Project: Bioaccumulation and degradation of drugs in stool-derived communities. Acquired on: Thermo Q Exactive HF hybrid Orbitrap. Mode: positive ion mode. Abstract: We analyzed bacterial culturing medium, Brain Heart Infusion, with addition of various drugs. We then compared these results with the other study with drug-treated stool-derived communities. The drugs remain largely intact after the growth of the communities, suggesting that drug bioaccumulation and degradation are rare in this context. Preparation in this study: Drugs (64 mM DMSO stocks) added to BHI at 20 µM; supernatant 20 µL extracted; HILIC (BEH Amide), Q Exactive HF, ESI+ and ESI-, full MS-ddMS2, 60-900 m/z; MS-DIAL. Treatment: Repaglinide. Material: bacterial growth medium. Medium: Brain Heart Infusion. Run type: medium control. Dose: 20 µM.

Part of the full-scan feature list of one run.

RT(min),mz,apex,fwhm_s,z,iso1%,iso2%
1.64,244.131,4.6e5,4,-,-,-
1.64,449.276,3.4e5,4,-,-,-
1.64,195.113,2.1e6,5,1,18,-
1.64,140.082,1.9e6,6,-,-,-
1.64,227.150,1.1e6,6,-,-,-
1.64,338.080,1.1e6,7,-,-,-
1.64,230.140,5.4e5,34,-,-,-
1.64,316.150,4.6e5,9,-,-,-
1.64,321.148,4.4e5,5,-,-,-
1.64,384.085,4.2e5,8,-,-,-
1.65,354.134,3.3e6,4,1,16,-
1.65,507.243,1.5e6,4,1,27,-
1.65,165.102,1.4e6,8,-,-,-
1.65,60.783,6.0e5,5,-,-,-
1.65,103.055,5.9e5,4,-,-,-
1.65,538.324,4.9e5,6,-,-,-
1.65,60.784,4.8e5,4,-,-,-
1.65,146.097,4.3e5,5,-,-,-
1.65,117.066,4.2e5,5,-,-,-
1.65,781.306,4.1e5,2,-,-,-
1.65,281.090,3.3e5,2,-,-,-
1.65,331.224,3.2e5,6,-,-,-
1.66,74.097,3.4e6,3,-,-,-
1.66,428.214,1.4e6,3,1,23,-
1.66,119.035,9.5e5,8,-,-,-
1.66,284.160,9.3e5,6,-,-,-
1.66,340.169,9.1e5,2,-,-,-
1.66,271.166,8.5e5,29,-,-,-
1.66,275.160,8.3e5,4,-,-,-
1.66,376.187,7.7e5,6,-,-,-
1.66,343.059,7.3e5,8,-,-,-
1.66,115.087,7.2e5,5,-,-,-
1.66,364.223,6.5e5,5,-,-,-
1.66,116.107,5.8e5,9,-,-,-
1.66,265.117,5.6e5,6,-,-,-
1.66,158.093,5.4e5,4,-,-,-
1.66,302.171,5.3e5,11,-,-,-
1.66,287.070,5.0e5,4,-,-,-
1.66,461.207,4.3e5,2,-,-,-
1.66,99.056,4.0e5,6,-,-,-
1.66,169.061,1.9e6,4,-,-,-
1.66,179.118,9.7e5,12,-,-,-
1.66,281.033,5.9e5,3,-,-,-
1.66,541.123,5.2e5,3,-,-,-
1.66,293.147,3.5e5,4,-,-,-
1.66,244.118,3.4e5,6,-,-,-
1.67,186.087,4.5e6,5,-,-,-
1.67,379.173,3.1e6,2,1,21,-
1.67,241.062,8.1e5,3,-,-,-
1.68,159.028,3.3e6,4,-,-,-
1.68,97.076,2.9e6,5,-,-,-
1.68,229.118,2.2e6,7,1,13,-
1.68,258.135,1.5e6,2,-,-,-
1.68,267.170,1.0e6,7,-,-,-
1.68,211.144,9.9e5,11,-,-,-
1.68,232.145,9.7e5,7,-,-,-
1.68,285.144,6.0e5,6,-,-,-
1.68,253.155,5.2e5,5,-,-,-
1.68,189.113,5.2e5,8,-,-,-
1.68,457.266,4.6e5,21,-,-,-
1.68,355.118,3.6e5,2,-,-,-
1.68,84.081,3.9e6,3,-,-,-
1.68,273.084,3.5e6,3,1,12,-
1.68,155.082,2.9e6,5,1,9,-
1.68,213.123,1.5e6,8,1,15,-
1.68,192.160,1.5e6,5,-,-,-
1.68,217.118,1.1e6,5,-,-,-
1.68,128.082,1.1e6,4,-,-,-
1.68,170.092,9.7e5,4,-,-,-
1.68,295.066,9.5e5,3,-,-,-
1.68,103.131,9.0e5,9,-,-,-
1.68,171.113,7.7e5,5,-,-,-
1.68,340.023,6.0e5,3,-,-,-
1.68,536.308,4.5e5,7,-,-,-
1.68,264.138,3.9e5,4,-,-,-
1.68,96.045,3.8e5,5,-,-,-
1.68,510.231,3.8e5,2,-,-,-
1.68,207.113,3.5e5,6,-,-,-
1.69,102.103,2.8e6,5,-,-,-
1.69,236.971,1.2e6,3,-,-,-
1.69,345.002,1.0e6,4,-,-,-
1.69,225.160,9.8e5,5,-,-,-
1.69,175.002,8.3e5,4,-,-,-
1.69,277.997,6.1e5,4,-,-,-
1.69,216.102,6.0e5,4,-,-,-
1.69,182.104,5.8e5,4,-,-,-
1.69,130.159,5.7e5,12,-,-,-
1.69,156.138,5.6e5,18,-,-,-
1.69,221.128,4.8e5,7,-,-,-
1.69,415.198,4.4e5,5,-,-,-
1.69,224.012,4.1e5,14,-,-,-
1.69,322.126,3.8e5,3,-,-,-
1.69,177.102,3.6e5,4,-,-,-
1.69,377.100,3.3e5,2,-,-,-
1.69,381.049,3.2e5,3,-,-,-
1.70,278.114,2.5e6,5,-,-,-
1.70,118.123,1.9e6,5,-,-,-
1.70,113.035,1.8e6,4,-,-,-
1.70,120.056,2.7e6,4,-,-,-
1.70,245.077,7.4e5,4,-,-,-
